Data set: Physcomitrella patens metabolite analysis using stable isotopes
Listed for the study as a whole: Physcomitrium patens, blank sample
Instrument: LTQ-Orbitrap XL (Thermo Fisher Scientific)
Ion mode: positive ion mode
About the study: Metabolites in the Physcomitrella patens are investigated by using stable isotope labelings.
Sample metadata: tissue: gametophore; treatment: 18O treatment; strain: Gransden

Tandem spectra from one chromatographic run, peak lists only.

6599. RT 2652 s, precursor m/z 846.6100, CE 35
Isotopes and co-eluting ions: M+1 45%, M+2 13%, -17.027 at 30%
324.826 17.09
363.339 65.82
463.884 20.47
469.256 12.41
474.576 17.22
552.990 36.94
569.248 19.75
575.520 13.05
599.423 17.08
667.543 75.78
670.724 23.58
700.603 17.58
808.461 16.04
810.662 25.44
811.673 21.42
814.824 20.79
828.299 100.00
829.146 13.54

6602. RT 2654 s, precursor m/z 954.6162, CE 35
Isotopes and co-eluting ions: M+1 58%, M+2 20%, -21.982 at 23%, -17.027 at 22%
335.320 5.28
503.355 2.52
521.472 3.41
595.532 14.94
613.456 100.00
757.331 6.92

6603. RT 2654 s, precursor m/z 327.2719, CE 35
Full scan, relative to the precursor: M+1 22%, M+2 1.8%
111.116 2.74
129.142 4.93
131.024 2.10
143.060 4.12
155.197 2.77
157.010 2.28
213.168 6.92
227.197 5.08
281.160 3.90
291.319 3.83
299.311 2.04
308.719 10.78
309.325 100.00

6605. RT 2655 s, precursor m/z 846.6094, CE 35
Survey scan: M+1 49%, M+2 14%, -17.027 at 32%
269.303 19.41
363.159 42.33
441.378 20.15
465.429 15.56
481.299 23.43
487.396 15.10
503.585 17.33
513.541 34.33
538.465 18.52
575.378 18.85
617.530 15.43
667.555 100.00
726.342 20.20
758.565 17.83
783.208 26.46
787.667 17.63
826.515 15.26
828.267 24.96

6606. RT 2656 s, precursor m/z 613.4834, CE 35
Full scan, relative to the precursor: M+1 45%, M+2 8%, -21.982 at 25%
333.183 5.10
335.340 7.48
337.285 6.70
341.381 4.45
355.431 6.13
419.235 4.44
489.284 8.86
501.495 6.29
503.408 22.55
517.451 6.04
521.401 35.25
529.308 5.49
538.928 4.61
539.603 19.03
543.407 7.13
557.277 6.93
577.528 8.39
595.393 100.00

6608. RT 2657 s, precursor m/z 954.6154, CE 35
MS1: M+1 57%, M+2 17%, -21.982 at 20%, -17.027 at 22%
335.326 5.14
337.327 2.64
503.372 2.21
595.497 16.85
613.404 100.00
757.384 6.82

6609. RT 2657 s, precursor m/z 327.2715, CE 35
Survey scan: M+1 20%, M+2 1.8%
111.143 3.10
128.985 3.52
155.119 2.90
213.173 5.90
227.180 4.54
248.808 2.83
281.135 2.98
291.237 2.68
309.171 100.00

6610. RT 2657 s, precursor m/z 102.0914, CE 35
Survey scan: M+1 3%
74.075 100.00
84.089 8.97
94.057 13.28

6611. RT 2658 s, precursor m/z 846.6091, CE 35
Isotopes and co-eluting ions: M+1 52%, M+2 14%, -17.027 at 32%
305.334 15.14
363.279 68.12
484.472 16.11
575.597 19.79
590.563 15.48
593.348 24.44
600.542 15.98
609.445 14.42
649.366 33.89
659.592 23.28
667.380 88.87
705.603 16.54
765.130 32.74
775.561 15.04
798.984 17.20
810.195 23.54
827.278 50.54
828.072 100.00

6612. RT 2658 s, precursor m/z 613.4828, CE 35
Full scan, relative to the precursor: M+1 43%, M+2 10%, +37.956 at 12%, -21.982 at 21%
213.238 4.94
261.217 5.57
333.372 7.84
335.188 8.66
337.417 10.36
355.411 5.61
475.326 6.07
485.371 5.32
489.486 8.50
503.518 24.99
515.323 5.41
521.451 41.36
529.451 10.19
539.522 24.37
543.478 7.47
557.388 10.46
577.565 7.73
595.420 100.00

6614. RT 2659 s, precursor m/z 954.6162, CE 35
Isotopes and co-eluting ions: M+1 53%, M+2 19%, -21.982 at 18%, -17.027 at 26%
335.241 5.69
521.628 2.10
595.450 14.71
613.451 100.00
757.405 5.85

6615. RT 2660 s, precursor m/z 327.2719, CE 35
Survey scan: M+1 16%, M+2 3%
109.120 2.19
129.095 4.27
143.111 4.17
155.004 2.79
169.148 2.75
196.992 2.45
199.161 2.37
213.180 5.60
227.024 5.47
249.149 8.91
281.308 4.47
291.224 4.83
308.672 11.76
309.302 100.00

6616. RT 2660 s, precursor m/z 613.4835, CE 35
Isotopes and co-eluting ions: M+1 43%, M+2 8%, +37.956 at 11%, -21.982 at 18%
261.323 4.56
315.214 4.65
335.389 9.97
337.333 8.06
355.370 5.40
489.464 10.65
503.433 19.10
505.397 3.96
517.470 5.90
521.476 40.62
529.470 5.74
531.485 3.94
539.439 24.74
543.372 5.96
557.374 8.19
559.291 4.01
577.533 8.80
595.411 100.00

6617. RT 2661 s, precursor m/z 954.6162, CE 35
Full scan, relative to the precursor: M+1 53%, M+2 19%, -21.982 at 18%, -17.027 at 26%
426.170 8.76
506.417 11.20
540.124 7.24
595.394 16.42
596.564 20.35
613.448 100.00
614.395 40.11
651.268 13.50
793.540 22.46
853.793 9.31
857.223 7.09
861.437 6.73
869.512 6.92
874.218 17.42
902.220 9.14
908.499 15.52
927.796 10.42
936.960 52.69

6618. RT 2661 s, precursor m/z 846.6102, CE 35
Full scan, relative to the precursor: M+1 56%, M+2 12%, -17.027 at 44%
325.365 7.95
363.313 7.53
497.328 9.31
591.443 9.59
628.730 8.78
659.446 100.00
660.495 7.75
667.510 68.65
685.558 26.54
705.010 8.73
708.445 12.76
753.686 10.25
774.429 7.57
790.516 6.56
800.385 7.78
809.520 8.45
827.808 13.10
828.540 25.81

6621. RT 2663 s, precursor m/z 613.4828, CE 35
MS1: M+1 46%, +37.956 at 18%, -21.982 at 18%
261.330 4.23
333.201 7.45
335.163 10.61
475.446 6.92
489.536 8.56
501.489 4.02
503.424 16.70
515.500 4.10
517.503 7.48
521.490 41.65
529.522 4.73
531.284 4.10
539.489 22.52
543.462 9.74
557.384 6.64
559.436 5.14
577.518 6.32
595.379 100.00

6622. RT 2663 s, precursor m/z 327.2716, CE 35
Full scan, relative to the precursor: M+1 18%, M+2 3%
129.169 3.24
143.098 3.78
155.170 2.94
169.050 2.15
199.124 2.69
213.131 6.84
227.159 5.47
249.106 12.07
267.304 2.60
281.173 3.46
291.246 3.12
299.311 2.16
309.185 100.00

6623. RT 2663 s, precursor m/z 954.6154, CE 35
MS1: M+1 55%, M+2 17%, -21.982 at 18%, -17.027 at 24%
419.752 6.73
475.221 9.41
517.306 11.04
521.994 11.65
523.607 7.19
552.248 10.75
604.863 7.02
611.662 8.65
613.586 100.00
614.666 46.95
711.525 18.80
736.511 9.85
750.936 7.04
757.320 14.29
796.644 9.34
860.740 7.35
937.593 34.59
938.780 7.28

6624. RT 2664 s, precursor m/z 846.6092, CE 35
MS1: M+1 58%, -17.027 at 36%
299.375 4.53
365.262 5.04
369.767 4.83
497.417 4.38
591.274 21.52
649.687 8.74
659.402 100.00
666.870 6.93
667.537 17.29
685.468 10.97
756.442 6.36
779.544 5.83
782.413 4.20
793.575 7.82
808.024 4.27
810.917 8.92
818.027 8.04
828.545 25.88

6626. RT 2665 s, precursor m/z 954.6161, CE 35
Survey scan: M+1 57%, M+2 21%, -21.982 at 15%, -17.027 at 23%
335.278 4.75
337.258 2.22
503.369 2.70
595.452 12.94
613.428 100.00
757.274 5.71

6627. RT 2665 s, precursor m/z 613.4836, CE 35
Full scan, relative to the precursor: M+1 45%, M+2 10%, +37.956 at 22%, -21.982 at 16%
333.338 5.03
335.323 9.84
337.349 7.37
433.429 3.57
451.509 4.22
475.481 4.25
477.474 3.65
489.379 7.07
503.588 19.34
517.366 6.26
521.552 33.64
529.469 9.15
531.338 3.71
539.477 20.67
543.437 6.45
557.474 7.09
577.500 6.58
595.457 100.00

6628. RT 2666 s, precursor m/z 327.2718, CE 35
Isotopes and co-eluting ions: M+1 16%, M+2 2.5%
129.114 3.12
155.161 2.40
169.111 2.03
213.121 5.89
227.261 5.13
249.204 7.93
281.241 2.57
291.251 4.15
309.196 100.00

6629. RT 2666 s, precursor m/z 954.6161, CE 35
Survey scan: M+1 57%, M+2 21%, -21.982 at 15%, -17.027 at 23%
437.179 19.06
497.406 13.10
589.531 12.94
593.540 12.18
596.344 27.44
613.457 100.00
614.544 50.93
668.384 11.94
697.292 13.33
741.829 10.68
758.295 17.22
812.538 14.03
855.435 20.81
902.518 34.20
905.742 10.58
910.660 9.68
934.775 12.16
936.765 11.42

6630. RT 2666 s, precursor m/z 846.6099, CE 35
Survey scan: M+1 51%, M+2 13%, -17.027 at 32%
361.423 5.06
363.337 3.26
364.971 3.07
429.333 8.25
497.347 7.95
575.667 4.76
591.250 23.03
617.356 4.04
659.503 100.00
666.938 13.29
667.594 12.09
685.544 14.97
727.662 3.53
773.405 3.02
802.744 4.01
826.658 6.62
827.683 9.21
828.425 13.82

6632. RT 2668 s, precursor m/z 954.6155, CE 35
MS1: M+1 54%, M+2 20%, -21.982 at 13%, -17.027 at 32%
335.229 4.09
337.186 2.15
503.401 2.12
595.429 15.21
613.432 100.00
757.491 4.76

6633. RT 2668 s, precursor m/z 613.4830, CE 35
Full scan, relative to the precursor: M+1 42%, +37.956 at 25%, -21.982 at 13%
241.172 4.39
313.320 4.75
333.326 5.31
335.330 9.01
337.319 8.19
475.414 7.24
489.403 10.46
501.481 4.89
503.372 22.12
517.371 7.81
521.511 42.60
529.419 7.85
531.186 4.47
539.428 28.91
543.366 4.46
557.438 6.00
577.456 8.95
595.442 100.00

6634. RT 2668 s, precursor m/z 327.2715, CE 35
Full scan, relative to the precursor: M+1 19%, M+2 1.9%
129.162 3.75
143.153 4.04
155.161 3.20
198.995 2.06
212.990 6.06
227.214 5.20
249.249 7.54
281.222 3.11
291.232 3.24
309.220 100.00

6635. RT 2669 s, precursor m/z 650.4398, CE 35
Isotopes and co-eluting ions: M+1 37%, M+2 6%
184.161 100.00
287.202 2.34
392.653 3.36
394.342 3.10
478.220 2.46
493.689 3.34
496.258 3.84
547.351 3.03
575.411 8.85
576.496 5.07
588.133 2.99
592.464 2.85
593.769 4.32
604.546 2.33
614.175 4.06
631.467 9.12
632.359 4.64
641.321 2.25

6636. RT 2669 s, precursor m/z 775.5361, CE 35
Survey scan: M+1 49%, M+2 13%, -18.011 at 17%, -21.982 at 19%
479.283 7.76
495.364 8.84
521.223 42.72
603.499 8.78
613.575 31.93
616.623 13.53
619.303 8.25
623.660 20.43
633.782 26.76
645.337 7.97
648.435 16.08
683.456 11.05
693.946 17.20
697.294 18.04
707.585 20.91
712.604 18.16
739.336 27.17
757.461 100.00

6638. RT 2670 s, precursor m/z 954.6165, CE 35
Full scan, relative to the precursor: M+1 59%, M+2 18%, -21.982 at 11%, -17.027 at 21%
335.221 3.49
595.431 12.57
613.411 100.00
757.255 7.04

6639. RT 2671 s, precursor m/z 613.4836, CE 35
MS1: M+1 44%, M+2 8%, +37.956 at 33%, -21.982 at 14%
333.347 6.74
335.401 8.84
337.353 10.75
475.375 5.77
489.427 9.06
491.441 4.72
503.459 16.99
515.476 4.65
517.367 5.82
521.492 34.96
525.541 5.05
529.414 7.97
539.395 19.10
543.363 5.98
557.409 6.43
559.465 5.26
577.592 6.95
595.381 100.00

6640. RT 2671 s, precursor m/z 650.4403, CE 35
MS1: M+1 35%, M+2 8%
184.135 100.00
394.113 3.48
478.441 3.68
496.293 3.51
557.907 9.64
565.739 2.58
575.508 7.68
576.560 5.24
593.415 2.86
631.492 3.00
632.521 4.50

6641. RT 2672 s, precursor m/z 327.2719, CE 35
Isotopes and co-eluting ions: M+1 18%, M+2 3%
111.061 2.51
129.142 4.01
143.177 3.54
155.090 2.68
185.173 2.27
199.179 2.60
213.113 6.91
227.090 5.08
249.202 10.75
291.146 4.96
308.682 10.35
309.297 100.00

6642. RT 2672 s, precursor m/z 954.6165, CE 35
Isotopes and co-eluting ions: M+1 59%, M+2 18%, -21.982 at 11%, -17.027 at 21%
480.479 23.07
485.378 15.89
493.429 14.60
519.553 15.66
595.531 13.56
596.479 14.45
613.655 100.00
614.435 32.91
659.252 12.89
698.484 31.86
776.207 14.37
789.780 14.17
812.203 14.14
819.167 25.81
867.504 15.43
919.421 12.16
937.045 73.54
937.971 25.29

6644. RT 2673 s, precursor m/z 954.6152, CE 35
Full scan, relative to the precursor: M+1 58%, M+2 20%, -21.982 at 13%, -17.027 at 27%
335.254 4.96
337.350 2.53
517.361 2.02
521.393 2.21
595.403 14.01
613.421 100.00
757.302 7.01

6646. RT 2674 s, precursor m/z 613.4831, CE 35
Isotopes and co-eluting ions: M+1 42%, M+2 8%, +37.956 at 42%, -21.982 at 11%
259.275 4.41
333.277 7.01
335.322 7.62
337.418 7.73
341.376 4.13
355.279 4.21
489.366 8.04
491.312 4.02
503.461 19.59
517.492 5.31
521.425 40.01
529.314 5.60
539.508 20.81
543.345 7.99
557.466 6.91
577.572 8.56
585.437 4.60
595.399 100.00

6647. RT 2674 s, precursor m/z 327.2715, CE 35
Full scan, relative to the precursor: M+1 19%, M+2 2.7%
129.080 4.62
143.118 3.77
155.041 2.63
213.170 6.34
227.182 4.56
249.260 9.89
281.175 2.85
291.284 3.78
309.187 100.00

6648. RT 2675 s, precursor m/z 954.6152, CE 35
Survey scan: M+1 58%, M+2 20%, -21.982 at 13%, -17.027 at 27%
339.322 9.75
595.452 28.17
613.447 100.00
614.654 77.73
639.820 12.05
659.211 17.05
682.847 10.65
698.380 19.75
751.435 9.94
757.097 10.24
771.789 13.26
792.353 11.83
814.642 12.40
833.389 10.86
852.606 8.81
909.302 11.37
934.646 30.27
936.732 39.48

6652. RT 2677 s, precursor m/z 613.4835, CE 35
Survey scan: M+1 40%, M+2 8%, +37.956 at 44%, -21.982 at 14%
315.316 4.12
333.400 6.33
335.275 13.06
337.222 7.73
461.359 4.66
475.422 4.87
489.400 12.51
501.471 5.00
503.379 18.15
517.341 5.34
521.419 39.11
529.461 9.00
539.398 25.34
543.522 10.56
557.540 6.91
559.562 6.32
577.430 5.05
595.408 100.00

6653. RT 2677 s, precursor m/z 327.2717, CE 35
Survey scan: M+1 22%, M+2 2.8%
129.060 4.27
137.156 2.14
143.092 3.94
155.086 3.01
213.132 7.41
227.104 5.04
249.276 10.14
281.076 3.07
291.173 5.15
308.695 15.32
309.297 100.00

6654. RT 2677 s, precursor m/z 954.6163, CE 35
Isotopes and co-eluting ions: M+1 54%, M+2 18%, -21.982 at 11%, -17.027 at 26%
365.288 30.10
401.192 26.76
470.221 28.20
571.013 14.73
595.584 19.21
613.469 100.00
614.488 46.24
619.784 18.88
624.207 14.23
689.514 18.47
698.449 15.16
699.568 22.41
700.509 29.57
757.298 11.91
837.164 12.37
846.628 12.94
936.652 48.61
937.488 25.29

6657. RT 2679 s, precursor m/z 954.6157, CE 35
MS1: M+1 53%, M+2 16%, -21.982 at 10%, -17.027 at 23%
371.121 4.60
437.371 6.03
521.447 5.62
595.382 8.66
613.478 100.00
659.198 9.11
660.352 7.20
661.364 4.14
682.938 5.72
697.069 4.68
757.232 4.43
775.147 5.77
799.576 8.37
838.876 4.92
869.162 4.74
892.846 5.08
935.659 48.71
936.973 14.95

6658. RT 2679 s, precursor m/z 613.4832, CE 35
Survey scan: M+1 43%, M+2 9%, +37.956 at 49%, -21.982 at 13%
333.323 5.08
335.296 8.47
337.331 7.43
475.421 5.04
477.438 6.27
489.435 7.84
491.500 5.16
501.417 5.31
503.469 15.39
515.482 4.74
517.441 6.27
521.439 36.77
529.355 7.19
539.513 27.29
543.459 5.26
557.511 8.89
577.577 7.64
595.436 100.00

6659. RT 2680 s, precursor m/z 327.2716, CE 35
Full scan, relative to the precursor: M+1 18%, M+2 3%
129.095 5.55
143.117 3.11
155.159 2.32
213.201 4.65
227.089 5.14
249.159 7.46
281.213 2.61
291.161 4.40
309.236 100.00

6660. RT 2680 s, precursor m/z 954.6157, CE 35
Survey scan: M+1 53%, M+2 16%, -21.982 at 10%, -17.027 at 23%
492.753 6.38
535.441 7.50
553.560 13.22
595.447 9.53
596.640 7.34
613.425 100.00
614.579 11.41
659.786 12.08
817.200 8.03
825.445 6.90
826.266 7.09
856.746 11.97
886.815 7.77
892.979 7.14
894.031 9.02
906.882 8.98
936.389 11.84
937.322 12.00

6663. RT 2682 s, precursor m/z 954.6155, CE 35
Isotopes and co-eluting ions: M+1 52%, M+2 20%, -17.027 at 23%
335.341 6.73
354.954 8.51
361.440 5.65
509.463 6.37
535.201 5.73
595.683 7.59
613.525 100.00
624.444 11.05
626.715 10.46
637.629 6.14
659.506 20.06
701.505 11.57
713.593 6.84
791.695 8.23
909.467 9.44
935.117 6.63
935.815 9.06
937.017 7.00

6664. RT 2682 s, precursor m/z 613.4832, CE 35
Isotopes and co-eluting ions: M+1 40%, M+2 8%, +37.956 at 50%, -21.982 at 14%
317.297 3.98
333.193 3.89
335.307 10.83
337.366 10.76
475.349 8.96
487.419 5.80
489.380 4.74
503.370 14.31
517.390 7.09
521.408 42.87
529.379 8.02
531.349 4.73
539.505 25.24
543.480 7.86
557.427 8.94
567.366 4.45
577.392 5.70
595.455 100.00

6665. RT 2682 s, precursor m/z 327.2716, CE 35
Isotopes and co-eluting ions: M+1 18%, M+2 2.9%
129.114 3.15
143.032 5.07
155.151 3.49
157.074 2.10
213.194 9.98
215.155 2.30
227.201 5.80
249.062 8.50
281.235 2.32
291.210 4.31
309.327 100.00

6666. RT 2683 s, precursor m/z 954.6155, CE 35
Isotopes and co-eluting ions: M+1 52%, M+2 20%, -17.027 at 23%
382.258 20.74
489.746 23.91
531.541 18.03
579.126 21.68
596.156 23.96
613.378 100.00
614.530 56.25
635.372 23.93
660.260 22.11
699.409 23.28
709.424 23.16
775.429 17.47
793.321 22.94
815.172 37.79
871.522 36.18
923.292 18.12
936.867 76.71
937.686 34.25

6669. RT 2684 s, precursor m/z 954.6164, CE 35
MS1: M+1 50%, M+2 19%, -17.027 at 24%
391.351 7.68
477.106 6.51
489.973 8.33
521.750 7.81
590.606 7.85
595.164 12.56
607.419 7.07
613.480 59.91
649.221 6.15
660.362 5.69
671.856 7.93
697.883 11.59
698.675 7.27
739.398 9.42
898.328 6.92
922.156 6.84
935.666 100.00
936.698 21.63

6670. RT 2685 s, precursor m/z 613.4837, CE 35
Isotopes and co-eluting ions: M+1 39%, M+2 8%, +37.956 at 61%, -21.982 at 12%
323.201 4.37
333.177 5.74
335.347 9.13
337.240 8.56
435.322 4.27
475.339 6.29
489.402 9.12
491.528 4.62
503.474 22.38
521.469 47.39
529.432 7.14
539.515 21.69
543.530 7.48
557.426 10.36
559.568 4.38
577.527 9.04
585.320 4.25
595.448 100.00

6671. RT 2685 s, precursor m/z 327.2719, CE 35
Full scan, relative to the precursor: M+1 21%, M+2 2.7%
111.048 2.67
129.066 3.43
143.116 2.51
155.060 2.17
169.046 2.29
199.128 2.50
213.172 7.37
215.097 6.02
227.124 6.10
233.140 4.71
249.237 9.00
281.118 3.09
291.254 4.69
309.166 100.00

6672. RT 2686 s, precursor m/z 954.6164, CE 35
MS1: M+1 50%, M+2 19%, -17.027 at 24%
283.017 19.10
363.033 23.25
390.407 16.17
405.251 17.76
429.160 18.09
449.264 25.07
596.635 33.03
613.421 75.24
614.710 100.00
648.966 16.06
659.533 21.56
693.315 25.34
697.952 56.79
766.188 39.43
777.118 19.48
785.428 35.91
792.549 26.59
937.088 65.04

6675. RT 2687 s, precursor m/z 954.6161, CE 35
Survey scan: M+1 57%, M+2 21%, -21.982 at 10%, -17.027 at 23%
338.724 9.38
539.564 28.88
548.515 6.90
613.485 100.00
624.499 8.43
655.489 8.45
659.473 29.88
698.308 7.42
706.723 8.11
764.371 10.66
884.506 7.65
900.641 7.64
918.232 17.40
922.375 6.98
925.810 7.78
933.816 7.78
935.888 49.10
936.979 8.36

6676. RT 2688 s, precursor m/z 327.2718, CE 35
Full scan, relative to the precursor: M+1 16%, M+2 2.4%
129.036 3.96
143.048 3.29
153.114 3.10
155.111 2.80
199.177 2.37
213.020 6.38
215.083 10.73
227.089 5.47
228.170 3.41
229.196 5.73
233.028 9.51
251.039 4.10
281.240 3.40
291.199 4.88
309.212 100.00

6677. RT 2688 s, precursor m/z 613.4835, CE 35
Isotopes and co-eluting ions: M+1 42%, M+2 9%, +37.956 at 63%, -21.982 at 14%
241.297 4.72
261.255 4.60
335.250 15.30
337.278 8.81
435.279 5.02
475.375 4.48
489.408 8.57
503.393 18.14
505.320 4.45
515.483 5.60
521.400 36.84
529.578 6.16
539.492 24.00
543.421 9.05
557.426 5.36
559.393 4.35
577.579 5.45
595.405 100.00

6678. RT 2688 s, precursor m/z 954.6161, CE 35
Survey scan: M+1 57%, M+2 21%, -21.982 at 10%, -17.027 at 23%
595.801 33.13
596.583 32.59
613.355 73.10
614.641 100.00
660.635 46.46
661.400 50.44
666.598 31.23
699.829 28.05
716.490 30.40
758.250 21.80
770.368 29.52
811.154 20.80
881.401 28.74
891.416 26.68
901.541 28.49
906.539 68.70
936.427 18.87
937.789 98.93

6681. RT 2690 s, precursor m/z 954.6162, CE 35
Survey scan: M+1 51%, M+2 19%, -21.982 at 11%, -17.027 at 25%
277.185 15.50
521.311 22.77
558.215 18.19
595.452 23.00
613.313 100.00
613.927 27.37
625.105 17.50
659.533 83.25
660.437 22.83
697.330 27.86
698.607 14.55
731.201 19.97
873.315 21.86
884.680 13.42
890.333 14.64
934.848 41.50
936.035 95.65
936.912 24.17

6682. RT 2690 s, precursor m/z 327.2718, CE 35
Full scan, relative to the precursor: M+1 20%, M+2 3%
129.151 2.68
143.075 2.85
153.086 5.00
171.168 2.56
199.104 2.78
213.172 5.73
215.088 17.50
216.109 3.47
227.116 6.81
228.172 6.95
229.144 8.50
233.167 16.80
249.310 7.06
251.046 5.76
281.018 2.89
291.137 4.89
296.202 4.49
309.170 100.00

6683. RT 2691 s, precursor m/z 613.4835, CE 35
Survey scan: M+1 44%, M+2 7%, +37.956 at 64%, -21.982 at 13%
259.316 5.06
333.226 7.02
335.214 8.03
337.367 10.21
355.371 4.79
475.357 6.79
489.360 9.10
491.197 5.09
503.478 18.88
505.339 5.50
517.232 5.61
521.402 47.85
529.117 7.71
539.432 18.70
543.518 9.78
557.643 8.37
577.473 8.73
595.426 100.00

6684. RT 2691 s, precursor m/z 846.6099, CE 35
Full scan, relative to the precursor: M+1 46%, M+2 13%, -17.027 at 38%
363.313 21.47
417.223 11.22
435.153 14.27
619.540 13.06
634.424 12.67
649.462 24.76
667.435 100.00
683.973 36.87
728.632 14.50
732.592 16.92
752.168 26.71
760.098 11.88
765.422 15.31
803.444 16.04
825.236 15.37
827.528 17.63
828.332 39.77
829.302 15.00

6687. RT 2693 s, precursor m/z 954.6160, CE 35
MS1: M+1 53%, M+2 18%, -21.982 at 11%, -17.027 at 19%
290.999 9.35
352.387 9.94
433.856 8.71
595.624 21.40
613.110 67.38
613.750 47.39
640.959 9.63
658.409 13.71
660.479 18.69
757.166 10.91
866.060 15.44
878.974 11.55
885.438 8.76
893.806 9.45
927.935 10.13
935.709 100.00
936.805 44.85
937.996 9.24

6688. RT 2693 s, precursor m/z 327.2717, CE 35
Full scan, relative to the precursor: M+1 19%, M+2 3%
129.124 3.73
143.139 3.75
153.113 6.55
155.186 2.59
213.256 6.00
215.084 18.79
216.160 2.67
227.082 6.57
228.097 6.79
229.244 7.73
233.148 19.64
234.162 2.58
249.277 9.94
251.021 5.75
281.217 3.20
291.198 4.79
296.235 5.40
309.155 100.00

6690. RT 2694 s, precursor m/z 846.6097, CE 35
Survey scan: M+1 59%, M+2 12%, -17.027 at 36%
267.090 22.31
471.016 18.26
529.447 21.26
576.240 22.71
593.564 28.15
609.303 26.86
634.192 20.84
649.206 26.71
653.400 20.78
667.367 100.00
732.599 50.20
770.444 43.33
772.185 32.59
787.219 28.59
803.371 37.79
827.946 93.26
828.812 54.25
829.646 37.72

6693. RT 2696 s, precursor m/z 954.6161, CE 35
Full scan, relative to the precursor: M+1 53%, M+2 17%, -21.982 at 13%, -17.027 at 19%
340.988 7.35
489.365 5.73
503.251 7.95
543.582 5.85
608.455 13.13
613.467 100.00
636.859 6.75
659.266 15.30
660.488 16.56
666.998 12.84
672.593 6.91
722.885 20.96
772.444 8.66
774.994 9.35
788.854 8.69
849.181 8.92
935.295 6.04
936.032 31.57

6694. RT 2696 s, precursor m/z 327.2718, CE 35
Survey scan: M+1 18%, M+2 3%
129.004 4.51
142.994 3.57
153.172 3.69
155.049 3.35
171.144 2.10
213.166 6.98
215.106 14.50
227.083 6.98
228.126 4.21
229.117 6.81
233.113 18.33
249.264 10.37
250.993 4.58
281.113 2.53
291.220 6.40
296.193 4.56
309.197 100.00

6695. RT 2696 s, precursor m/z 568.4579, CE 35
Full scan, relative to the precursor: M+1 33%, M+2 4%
368.350 100.00
394.403 2.25

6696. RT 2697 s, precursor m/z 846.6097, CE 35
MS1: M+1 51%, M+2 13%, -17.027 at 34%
363.355 14.88
555.339 7.30
632.433 6.65
634.476 7.27
643.481 11.73
649.530 14.40
661.491 7.62
667.566 100.00
703.910 7.86
744.395 6.85
764.482 8.44
793.639 7.53
802.689 14.15
824.435 13.66
826.431 22.85
827.706 22.51
828.515 31.13
833.653 9.63

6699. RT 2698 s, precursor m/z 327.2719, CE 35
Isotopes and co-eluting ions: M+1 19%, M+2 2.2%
111.091 2.60
129.059 4.25
143.051 4.32
153.176 3.59
155.112 3.30
169.112 2.34
199.209 3.34
213.109 5.47
214.991 10.28
227.117 6.27
228.184 3.23
229.125 4.01
233.073 10.17
249.148 9.23
281.230 3.78
291.261 6.48
296.306 3.10
309.148 100.00

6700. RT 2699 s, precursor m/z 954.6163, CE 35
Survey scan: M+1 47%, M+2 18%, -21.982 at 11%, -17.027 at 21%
463.793 10.81
486.482 24.90
497.514 17.18
568.423 18.33
595.498 36.65
613.460 93.85
659.394 100.00
660.419 11.99
666.984 13.71
739.552 23.86
747.331 8.59
780.928 10.25
872.947 30.22
873.785 12.04
891.384 10.78
908.625 11.55
935.781 63.48
936.833 68.46

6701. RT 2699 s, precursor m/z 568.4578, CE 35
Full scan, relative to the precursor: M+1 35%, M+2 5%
311.349 9.34
368.341 100.00
394.451 2.15

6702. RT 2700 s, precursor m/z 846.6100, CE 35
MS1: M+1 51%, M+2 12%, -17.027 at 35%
306.763 21.79
363.318 55.27
477.323 28.20
518.264 32.18
590.696 19.47
634.615 22.58
649.162 17.68
662.434 23.45
667.503 100.00
753.924 58.79
764.463 25.85
783.107 34.06
787.953 43.02
789.346 25.20
793.399 26.59
806.184 33.47
808.267 28.56
809.772 27.59

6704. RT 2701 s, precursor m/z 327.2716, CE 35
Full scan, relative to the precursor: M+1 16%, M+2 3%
123.132 2.70
129.106 3.95
143.028 3.72
153.159 3.17
155.133 2.25
171.206 2.17
213.191 6.07
215.048 4.99
227.172 4.97
228.237 2.20
229.228 3.01
233.079 5.14
249.128 12.38
281.181 2.69
291.249 4.43
296.142 9.00
309.176 100.00
310.260 17.37

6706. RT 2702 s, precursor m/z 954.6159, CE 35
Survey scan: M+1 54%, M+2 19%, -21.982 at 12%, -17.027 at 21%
505.612 11.49
593.507 13.76
613.466 89.79
630.383 12.94
659.411 44.29
660.509 10.99
667.404 13.43
697.585 20.96
757.510 14.36
773.299 14.84
791.531 26.76
838.622 17.27
840.470 11.51
910.519 15.44
916.571 13.01
933.875 12.71
935.764 100.00
936.491 35.21
